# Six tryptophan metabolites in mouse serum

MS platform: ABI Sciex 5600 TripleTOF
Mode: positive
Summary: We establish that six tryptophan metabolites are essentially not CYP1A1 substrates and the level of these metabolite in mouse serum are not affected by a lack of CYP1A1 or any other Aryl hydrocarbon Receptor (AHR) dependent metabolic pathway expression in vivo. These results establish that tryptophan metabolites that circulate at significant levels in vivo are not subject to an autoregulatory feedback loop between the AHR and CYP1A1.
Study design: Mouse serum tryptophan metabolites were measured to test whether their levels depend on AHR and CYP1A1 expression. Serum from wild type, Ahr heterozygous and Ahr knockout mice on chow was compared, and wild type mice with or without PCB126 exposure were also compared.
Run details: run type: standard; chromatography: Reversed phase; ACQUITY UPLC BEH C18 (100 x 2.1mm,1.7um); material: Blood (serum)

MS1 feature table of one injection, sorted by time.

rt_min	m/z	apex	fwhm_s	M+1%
5.40	351.0962	6.0e1	16	-
5.40	171.1480	6.0e1	21	-
5.40	219.1729	5.7e1	23	-
5.40	127.0390	4.0e1	49	-
5.44	241.2529	1.6e2	21	-
5.44	90.5062	7.9e1	16	-
5.44	161.0115	7.9e1	18	-
5.44	209.9426	5.8e1	34	-
5.48	157.0843	5.1e2	21	-
5.48	249.1853	3.2e2	10	-
5.48	82.9960	3.2e2	34	-
5.48	81.9372	2.6e2	10	-
5.48	234.0952	2.5e2	21	-
5.48	149.0233	2.5e2	13	-
5.48	392.2886	2.4e2	16	-
5.48	185.1148	2.2e2	10	-
5.48	285.2801	1.4e2	21	-
5.48	78.9986	1.1e2	16	-
5.48	72.0800	1.0e2	21	-
5.48	61.0063	9.6e1	13	-
5.48	87.9238	7.7e1	28	-
5.48	77.3427	7.2e1	41	-
5.53	258.8870	1.3e2	34	-
5.53	537.1675	4.9e1	36	-
5.53	164.9196	4.0e1	36	-
5.53	69.0451	3.9e1	104	-
5.57	215.1270	3.1e2	13	-
5.57	279.0936	2.4e2	31	-
5.57	145.9545	6.5e1	52	-
5.66	253.1802	8.5e1	8	-
5.66	172.9546	6.7e1	28	-
5.66	89.5068	3.3e1	21	-
5.70	285.8816	9.3e1	21	-
5.70	98.0002	4.7e1	44	-
5.70	298.2398	3.8e1	26	-
5.74	273.0974	1.7e2	16	-
5.74	358.2039	1.3e2	41	-
5.74	185.0798	9.4e1	21	-
5.74	129.0522	9.4e1	57	-
5.74	125.9642	6.5e1	23	-
5.74	140.9914	6.5e1	47	-
5.74	77.9985	6.4e1	111	-
5.74	177.0907	5.4e1	54	-
5.74	211.0930	5.3e1	31	-
5.74	158.0974	4.8e1	28	-
5.74	67.0212	4.3e1	47	-
5.74	125.0947	4.1e1	18	-
5.79	173.0782	1.5e2	36	-
5.79	131.9674	1.4e2	16	-
5.79	365.1339	1.1e2	39	-
5.79	209.1144	1.0e2	18	-
5.79	307.8623	6.9e1	36	-
5.79	69.0144	6.3e1	18	-
5.79	167.1069	4.2e1	47	-
5.79	88.0755	2.7e1	26	-
5.83	305.1517	5.3e2	13	-
5.83	153.0557	1.2e2	21	-
5.83	110.9602	1.1e2	21	-
5.83	436.3437	9.0e1	23	-
5.83	235.1703	8.8e1	26	-
5.83	457.2690	7.7e1	23	-
5.83	123.0545	7.2e1	31	-
5.83	117.9600	7.0e1	21	-
5.83	195.1214	6.0e1	28	-
5.83	80.0490	5.8e1	67	-
5.83	134.0813	5.5e1	21	-
5.83	131.1174	4.9e1	16	-
5.83	215.0896	4.5e1	18	-
5.83	83.4971	3.9e1	23	-
5.83	167.0711	3.7e1	23	-
5.87	226.9487	5.2e1	26	-
5.87	199.0945	4.2e1	18	-
5.92	239.1606	5.0e1	18	-
5.96	294.8627	7.4e1	21	-
6.00	123.0801	3.8e1	78	-
6.04	140.0679	7.7e2	60	12
6.04	156.0419	3.5e2	10	-
6.04	255.0589	1.7e2	44	-
6.04	393.2981	1.1e2	41	-
6.04	183.0741	8.9e1	41	-
6.04	145.9554	7.9e1	34	-
6.04	314.1479	7.2e1	23	-
6.04	297.1349	6.0e1	21	-
6.04	191.0703	5.6e1	16	-
6.04	226.9541	4.4e1	26	-
6.09	351.1008	2.6e2	16	-
6.09	301.1416	1.5e2	16	-
6.09	195.1004	1.5e2	18	-
6.09	115.9629	1.4e2	13	-
6.09	150.1278	1.3e2	18	-
6.09	191.0680	1.2e2	23	-
6.09	216.0991	1.2e2	18	-
6.09	267.1192	1.1e2	16	-
6.09	181.0875	1.1e2	26	-
6.09	184.9861	9.0e1	41	-
6.09	177.0542	8.8e1	39	-
6.09	536.1668	8.1e1	31	-
6.09	139.9643	7.8e1	21	-
6.09	372.1373	6.8e1	23	-
6.13	276.1227	9.1e1	39	-
6.13	436.3410	7.8e1	36	-
6.13	331.2064	7.4e1	23	-
6.13	187.9225	5.1e1	13	-
6.13	327.0785	4.6e1	21	-
6.13	183.1024	4.1e1	23	-
6.17	275.1623	3.1e2	10	-
6.17	336.1342	2.1e2	10	-
6.17	245.8930	6.6e1	36	-
6.22	55.0086	1.8e2	28	-
6.22	193.0840	1.0e2	23	-
6.22	356.2801	8.0e1	16	-
6.22	286.9205	7.4e1	13	-
6.22	223.0645	5.4e1	26	-
6.22	102.0907	3.3e1	31	-
6.26	134.0802	5.6e1	13	-
6.26	219.1755	3.3e1	16	-
6.30	194.1169	2.5e2	26	-
6.30	184.0590	1.3e2	28	-
6.30	414.2694	1.0e2	54	-
6.30	305.1569	9.9e1	13	-
6.30	141.0683	9.4e1	31	-
6.30	241.2534	7.1e1	54	-
6.30	195.1195	6.9e1	21	-
6.30	280.0965	6.4e1	31	-
6.30	151.1116	6.1e1	44	-
6.30	285.8824	5.9e1	34	-
6.30	313.9067	5.9e1	47	-
6.30	80.0492	5.7e1	16	-
6.30	69.0109	4.7e1	31	-
6.35	309.2041	2.3e2	124	-
6.35	313.1439	1.8e2	52	-
6.35	355.1092	1.5e2	23	-
6.35	125.9871	1.1e2	13	-
6.35	123.9650	1.0e2	16	-
6.35	310.2050	8.7e1	16	-
6.35	285.1307	8.3e1	36	-
6.35	114.0910	7.4e1	39	-
6.35	59.0493	7.2e1	18	-
6.35	332.2801	7.2e1	21	-
6.35	121.0649	6.6e1	10	-
6.35	52.0056	6.4e1	54	-
6.35	109.9437	6.2e1	28	-
6.35	159.1108	6.2e1	28	-
6.35	128.1072	5.1e1	13	-
6.35	88.0749	4.6e1	13	-
6.35	109.1007	4.1e1	23	-
6.39	536.1747	3.9e1	23	-
6.43	257.1465	2.0e2	34	-
6.43	317.1205	1.4e2	18	-
6.43	215.0896	9.4e1	18	-
6.43	83.9401	4.7e1	80	-
6.43	165.0895	4.2e1	23	-
6.48	146.0598	6.3e2	10	-
6.48	143.0726	1.9e2	16	-
6.48	139.9869	7.2e1	21	-
6.48	215.1271	6.2e1	39	-
6.48	167.1075	5.3e1	23	-
6.48	194.0810	5.0e1	23	-
6.52	89.9394	3.1e2	78	-
6.52	358.2006	2.7e2	13	-
6.52	126.9667	2.2e2	13	-
6.52	303.8826	1.1e2	52	-
6.52	139.1110	9.7e1	26	-
6.52	56.1552	9.3e1	28	-
6.52	125.0949	9.2e1	21	-
6.52	221.1531	8.1e1	36	-
6.52	94.9657	4.0e1	49	-
6.56	191.9364	1.0e2	34	-
6.56	161.0109	3.7e1	26	-
6.61	343.1063	3.4e2	13	-
6.65	239.0890	3.6e2	41	-
6.65	303.1137	1.9e2	10	-
6.65	331.8864	2.9e1	23	-
6.69	336.1290	1.7e2	23	-
6.69	363.0742	1.3e2	18	-
6.69	205.0845	1.2e2	10	-
6.69	359.2049	7.7e1	16	-
6.69	184.9868	7.5e1	18	-
6.69	447.1106	6.3e1	23	-
6.69	134.0817	4.9e1	36	-
6.69	56.9651	4.2e1	16	-
6.74	393.2947	2.0e2	36	-
6.74	171.9919	1.6e2	23	-
6.74	341.0968	1.5e2	44	-
6.74	131.9667	1.1e2	26	-
6.74	125.9635	7.7e1	34	-
6.74	87.9428	6.4e1	23	-
6.74	293.8576	6.4e1	16	-
6.74	67.0203	4.6e1	13	-
6.74	195.1214	4.3e1	13	-
6.74	223.0642	4.1e1	13	-
6.78	348.8862	1.0e2	21	-
6.78	519.1403	9.4e1	28	-
6.78	327.0781	9.1e1	26	-
6.82	226.9514	6.9e1	18	-
6.87	117.0567	7.2e2	8	-
6.87	91.0539	2.3e2	18	-
6.87	329.1570	1.0e2	49	-
6.87	125.0953	7.4e1	28	-
6.91	236.9389	3.9e2	18	-
